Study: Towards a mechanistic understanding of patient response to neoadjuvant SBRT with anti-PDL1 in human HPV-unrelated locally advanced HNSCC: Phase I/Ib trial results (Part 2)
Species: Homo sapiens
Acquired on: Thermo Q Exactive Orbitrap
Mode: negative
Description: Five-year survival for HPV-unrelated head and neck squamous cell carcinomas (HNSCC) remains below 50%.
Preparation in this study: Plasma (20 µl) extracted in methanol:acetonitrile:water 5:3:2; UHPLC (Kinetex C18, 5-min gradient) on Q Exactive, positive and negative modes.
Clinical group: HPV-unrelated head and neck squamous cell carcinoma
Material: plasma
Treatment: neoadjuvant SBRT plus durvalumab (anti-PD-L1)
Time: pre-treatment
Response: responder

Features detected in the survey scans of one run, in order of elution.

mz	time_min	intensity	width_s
151.025	0.88	2.0e4	2
184.863	0.88	1.8e4	4
734.699	0.88	1.2e4	3
656.726	0.88	7.6e4	6
692.703	0.88	6.1e4	4
674.737	0.88	6.1e4	5
718.729	0.88	5.0e4	7
114.933	0.88	4.3e4	15
764.732	0.88	3.7e4	4
161.893	0.88	3.0e4	57
165.031	0.88	2.2e4	2
115.014	0.88	2.1e4	14
133.039	0.88	1.7e4	4
146.023	0.88	1.3e4	5
194.891	0.89	1.2e5	8
462.842	0.89	8.8e4	5
748.737	0.89	8.1e4	4
826.772	0.89	7.8e4	4
166.896	0.89	7.6e4	5
732.722	0.89	7.3e4	4
590.753	0.89	5.2e4	8
765.840	0.89	4.9e4	2
158.892	0.89	3.8e4	12
838.844	0.89	3.6e4	3
792.825	0.89	2.6e4	7
718.700	0.89	2.6e4	6
754.704	0.89	2.3e4	7
205.096	0.89	2.0e4	3
594.749	0.89	2.0e4	6
712.717	0.89	1.9e4	4
212.090	0.89	1.8e4	2
150.030	0.89	1.8e4	3
210.866	0.89	1.8e4	3
173.081	0.89	1.7e4	3
760.691	0.89	1.5e4	4
124.039	0.89	1.5e4	4
780.727	0.89	1.5e4	5
126.019	0.89	1.4e4	3
862.706	0.89	1.4e4	3
158.126	0.89	1.3e4	7
96.019	0.89	1.3e4	7
112.002	0.89	1.2e4	5
67.029	0.89	1.2e4	7
189.974	0.89	1.2e4	6
79.016	0.89	9.9e3	3
213.185	0.89	9.6e3	2
83.012	0.89	7.0e3	2
91.029	0.90	1.6e5	2
72.992	0.90	6.3e4	7
650.713	0.90	5.2e4	7
97.003	0.90	5.0e4	5
80.000	0.90	4.2e4	7
126.029	0.90	2.2e4	4
169.061	0.90	1.9e4	5
141.091	0.90	1.6e4	7
158.955	0.90	1.5e4	4
99.027	0.90	1.1e4	3
76.002	0.90	1.1e4	5
90.008	0.90	8.9e4	5
66.008	0.90	6.0e4	6
94.003	0.90	4.7e4	2
65.997	0.90	3.4e4	10
752.680	0.90	2.8e4	6
123.018	0.90	2.7e4	6
138.029	0.90	2.5e4	4
208.907	0.90	2.4e4	5
143.045	0.90	2.3e4	7
140.985	0.90	1.9e4	8
141.029	0.90	1.8e4	5
861.708	0.90	1.5e4	5
314.954	0.90	1.3e4	5
96.044	0.90	9.5e3	4
698.749	0.91	1.9e4	6
142.050	0.91	1.5e4	9
127.054	0.91	1.4e4	2
628.756	0.91	1.3e4	3
636.759	0.91	4.7e4	5
133.050	0.91	2.4e4	2
122.024	0.91	2.0e4	9
283.264	0.91	2.0e4	8
107.043	0.91	1.8e4	7
81.044	0.91	1.7e4	7
99.044	0.91	1.5e4	11
115.990	0.91	1.5e4	2
81.033	0.91	1.5e4	5
73.039	0.91	1.3e4	3
221.958	0.91	1.2e4	4
159.893	0.92	6.9e4	13
156.894	0.92	5.7e4	13
695.768	0.92	3.1e4	7
711.741	0.92	2.8e4	8
288.778	0.92	2.8e4	5
118.965	0.92	2.7e4	3
804.788	0.92	2.4e4	7
303.952	0.92	2.2e4	9
185.081	0.92	2.1e4	3
111.055	0.92	1.4e4	5
196.910	0.92	1.4e4	6
126.943	0.92	8.7e4	3
155.045	0.92	2.4e4	4
210.886	0.92	1.8e4	4
192.926	0.92	1.7e4	7
203.947	0.92	1.5e4	10
686.692	0.92	1.3e4	6
107.011	0.92	8.4e3	2
152.045	0.93	2.4e4	5
673.722	0.93	1.3e4	3
570.848	0.93	1.3e4	3
144.998	0.94	3.3e4	5
261.942	0.94	2.7e4	14
292.773	0.94	2.4e4	5
159.065	0.94	1.9e4	4
185.154	0.94	1.8e4	9
730.699	0.94	9.4e4	7
860.709	0.94	2.4e4	11
343.994	0.94	2.0e4	7
126.937	0.94	2.0e4	3
100.021	0.94	8.7e3	2
126.786	0.95	5.7e4	3
140.985	0.95	2.8e4	4
211.921	0.95	2.3e4	3
98.043	0.95	1.8e4	7
227.201	0.95	1.6e4	4
185.117	0.95	1.6e4	9
857.700	0.95	1.5e4	3
113.060	0.95	1.3e4	3
91.002	0.95	1.3e4	6
90.970	0.95	1.0e4	4
727.745	0.95	2.4e4	8
132.056	0.96	2.3e4	5
146.035	0.96	2.2e4	7
159.014	0.96	2.1e4	6
188.009	0.96	1.6e4	8
314.927	0.96	1.1e4	2
80.024	0.96	9.7e3	3
187.009	0.96	9.9e4	5
201.025	0.96	6.2e4	14
164.894	0.96	4.2e4	13
139.050	0.96	3.4e4	8
138.029	0.96	2.0e4	3
764.702	0.96	1.9e4	7
216.900	0.96	1.7e4	4
554.853	0.96	1.7e4	4
110.043	0.96	1.7e4	6
272.953	0.96	1.6e4	8
112.014	0.96	1.5e4	5
310.775	0.97	2.8e4	6
173.994	0.97	2.0e4	6
138.066	0.97	2.0e4	6
117.018	0.97	1.9e4	10
92.032	0.97	1.3e4	6
473.858	0.97	1.0e4	3
130.982	0.98	3.1e4	3
177.967	0.98	1.6e4	10
146.960	0.98	1.3e5	12
158.977	0.98	1.0e5	5
648.739	0.98	7.6e4	8
726.743	0.98	6.4e4	5
487.869	0.98	5.9e4	6
740.758	0.98	5.1e4	9
131.070	0.98	4.0e4	11
650.738	0.98	2.9e4	5
731.699	0.98	2.9e4	6
743.723	0.98	2.8e4	7
126.754	0.98	2.6e4	7
150.030	0.98	2.4e4	4
761.691	0.98	2.2e4	2
126.029	0.98	2.0e4	3
207.926	0.98	2.0e4	7
231.937	0.98	1.8e4	5
83.000	0.98	1.7e4	11
126.936	0.98	1.5e4	3
173.986	0.99	3.3e4	1
770.751	0.99	3.2e4	6
235.973	0.99	2.6e4	3
516.876	0.99	2.5e4	6
628.756	0.99	2.0e4	5
69.016	0.99	2.0e4	4
84.020	0.99	1.9e4	1
221.958	0.99	1.0e4	3
90.008	1.00	1.1e5	1
97.003	1.00	8.4e4	1
66.008	1.00	8.3e4	1
99.990	1.00	8.2e4	1
80.000	1.00	7.4e4	1
93.008	1.00	7.4e4	2
124.014	1.00	7.4e4	4
120.019	1.00	6.1e4	3
94.003	1.00	6.0e4	2
109.003	1.00	3.5e4	2
271.844	1.00	3.3e4	5
118.003	1.00	2.9e4	7
82.016	1.00	2.7e4	3
476.836	1.00	2.4e4	11
775.706	1.00	1.3e4	9
263.030	1.00	1.3e4	2
443.823	1.01	2.1e4	4
595.783	1.01	2.0e4	3
99.027	1.01	1.6e4	8
358.953	1.02	1.1e5	10
475.812	1.02	3.8e4	3
330.959	1.02	3.8e4	3
373.940	1.02	3.8e4	3
390.943	1.02	2.3e4	4
426.844	1.02	2.3e4	5
353.974	1.02	2.0e4	6
189.006	1.02	1.9e4	11
475.869	1.02	1.6e4	7
460.875	1.02	1.5e4	3
455.809	1.02	3.1e4	3
587.731	1.02	2.0e4	3
481.886	1.03	1.5e5	5
712.688	1.03	1.2e5	11
295.807	1.03	7.0e4	38
349.917	1.03	5.9e4	2
459.818	1.03	3.7e4	3
473.857	1.03	2.7e4	2
79.029	1.03	2.2e4	53
695.767	1.03	2.1e4	4
373.818	1.03	1.8e4	7
566.756	1.03	1.7e4	2
376.964	1.03	1.2e4	3
756.736	1.03	1.1e5	4
518.855	1.03	1.1e5	3
142.899	1.03	1.1e5	44
415.828	1.03	6.3e4	3
501.852	1.03	4.8e4	3
500.845	1.03	4.6e4	2
314.964	1.03	4.4e4	3
299.802	1.03	3.8e4	28
346.953	1.03	3.4e4	4
313.826	1.03	3.3e4	12
468.855	1.03	3.0e4	5
675.758	1.03	2.9e4	6
524.746	1.03	2.8e4	4
584.766	1.03	2.6e4	2
328.943	1.03	2.2e4	6
129.018	1.03	2.2e4	8
83.000	1.03	1.6e4	20
254.817	1.03	1.4e4	8
93.027	1.03	1.3e4	42
728.740	1.03	1.2e4	3
76.002	1.03	1.1e4	41
474.865	1.04	1.8e5	6
456.855	1.04	1.1e5	7
708.750	1.04	3.2e4	8
374.948	1.04	2.8e4	7
227.916	1.04	2.2e4	44
804.789	1.04	1.8e4	4
83.032	1.04	1.6e4	12
704.772	1.04	1.6e4	2
671.724	1.04	1.4e4	4
472.850	1.04	1.3e4	3
635.747	1.04	2.1e4	4
636.759	1.04	1.8e4	4
98.954	1.04	1.2e4	33
216.900	1.05	2.6e4	3
310.775	1.05	2.1e4	4
757.739	1.05	1.6e4	10
338.769	1.05	1.5e4	4
232.975	1.05	1.4e4	9
696.715	1.06	1.2e5	5
143.045	1.06	2.2e4	42
761.692	1.06	1.7e4	4
169.061	1.06	1.6e4	2
308.956	1.06	1.4e4	24
105.018	1.06	1.4e4	42
210.900	1.06	1.0e4	31
670.721	1.06	1.0e5	5
702.731	1.06	6.5e4	3
672.719	1.06	3.7e4	3
650.710	1.06	3.3e4	3
764.702	1.06	2.8e4	3
826.771	1.06	2.1e4	5
202.949	1.06	2.0e4	5
760.692	1.06	1.6e4	4
778.716	1.06	1.4e4	2
752.680	1.06	1.2e4	2
668.720	1.06	8.5e3	2
748.736	1.07	2.5e4	3
810.707	1.07	2.2e4	4
686.687	1.07	1.9e4	4
732.722	1.07	1.8e4	3
718.699	1.07	1.4e4	2
131.035	1.07	1.3e4	11
203.947	1.07	1.1e4	21
184.863	1.07	8.9e3	3
107.995	1.08	1.0e4	29
167.020	1.08	1.0e4	12
230.012	1.08	7.7e3	2
160.976	1.08	1.9e5	40
144.998	1.08	3.5e4	13
145.097	1.08	2.2e4	17
228.964	1.08	1.9e4	11
294.940	1.08	1.8e4	24
231.937	1.08	1.7e4	11
484.751	1.08	1.6e4	8
280.989	1.08	1.4e4	15
314.927	1.08	1.4e4	19
282.936	1.08	1.3e4	14
186.953	1.08	8.7e3	9
141.054	1.08	8.2e3	4
154.946	1.08	7.4e3	6
174.991	1.09	4.6e4	26
147.030	1.09	1.7e4	18
218.006	1.09	1.7e4	10
270.975	1.09	1.6e4	13
290.935	1.09	1.4e4	8
147.963	1.09	1.3e4	24
107.011	1.09	1.3e4	27
246.977	1.09	1.3e4	17
121.998	1.09	1.2e4	33
260.941	1.09	1.1e4	11
82.016	1.09	1.1e4	26
280.920	1.09	1.0e4	10
248.909	1.09	9.8e3	11
248.924	1.09	9.5e3	15
159.030	1.09	9.4e3	3
310.931	1.09	9.4e3	14
171.019	1.09	6.7e3	3
115.989	1.10	8.5e3	4
238.954	1.10	6.3e3	8
90.970	1.11	3.6e4	18
132.981	1.11	3.3e4	26
100.984	1.11	1.6e4	24
102.987	1.11	1.5e4	12
552.837	1.11	6.8e3	4
114.055	1.11	6.7e3	7
78.958	1.11	5.7e4	29
164.956	1.11	2.3e4	17
138.928	1.11	1.7e4	39
200.836	1.11	1.3e4	39
332.945	1.11	1.0e4	21
236.971	1.11	9.8e3	26
116.948	1.11	9.1e3	12
288.936	1.11	8.9e3	34
175.951	1.11	7.0e3	11
203.022	1.11	6.0e3	3
276.919	1.12	2.1e4	15
162.933	1.12	1.5e4	25
218.949	1.12	1.2e4	8
161.979	1.12	5.5e3	4
108.044	1.12	5.3e3	3
118.965	1.14	1.3e5	39
192.928	1.14	1.4e4	5
170.960	1.14	1.0e4	19
184.976	1.14	7.8e3	11
94.979	1.15	1.9e5	37
107.024	1.15	1.3e5	28
84.989	1.15	1.2e5	17
84.008	1.15	9.4e4	44
130.982	1.15	5.6e4	40
274.972	1.15	5.2e4	17
214.948	1.15	4.1e4	17
162.967	1.15	3.1e4	38
152.977	1.15	2.9e4	15
155.045	1.15	2.8e4	26
96.019	1.15	2.3e4	43
112.014	1.15	1.9e4	42
84.019	1.15	1.7e4	42
173.103	1.15	1.6e4	13
296.953	1.15	1.5e4	12
180.939	1.15	1.2e4	37
212.932	1.15	1.2e4	6
259.007	1.15	1.1e4	16
199.133	1.15	9.3e3	5
222.976	1.15	9.0e3	6
189.966	1.15	8.8e3	25
165.055	1.15	8.3e3	2
128.003	1.15	7.8e3	4
232.921	1.15	7.6e3	4
116.078	1.15	6.8e3	7
205.072	1.15	6.0e3	3
123.019	1.15	3.0e4	46
135.019	1.16	1.6e4	42
137.054	1.16	7.7e3	4
266.835	1.16	6.9e3	6
196.943	1.17	1.0e4	33
161.947	1.17	9.1e3	10
318.929	1.18	2.2e4	39
194.905	1.18	1.8e4	37
150.947	1.18	1.3e4	34
190.975	1.18	1.0e4	40
240.981	1.18	8.6e3	9
234.983	1.18	6.3e3	6
108.019	1.18	8.2e4	44
136.931	1.18	5.5e4	39
213.001	1.18	4.0e4	18
293.942	1.18	2.6e4	33
172.957	1.18	2.4e4	34
208.960	1.18	2.1e4	38
148.948	1.18	1.6e4	8
150.953	1.18	1.4e4	11
74.960	1.18	1.4e4	16
248.934	1.18	1.3e4	13
108.936	1.18	1.3e4	17
134.972	1.18	1.3e4	17
154.927	1.18	1.1e4	14
142.995	1.18	9.0e3	7
146.995	1.18	8.8e3	12
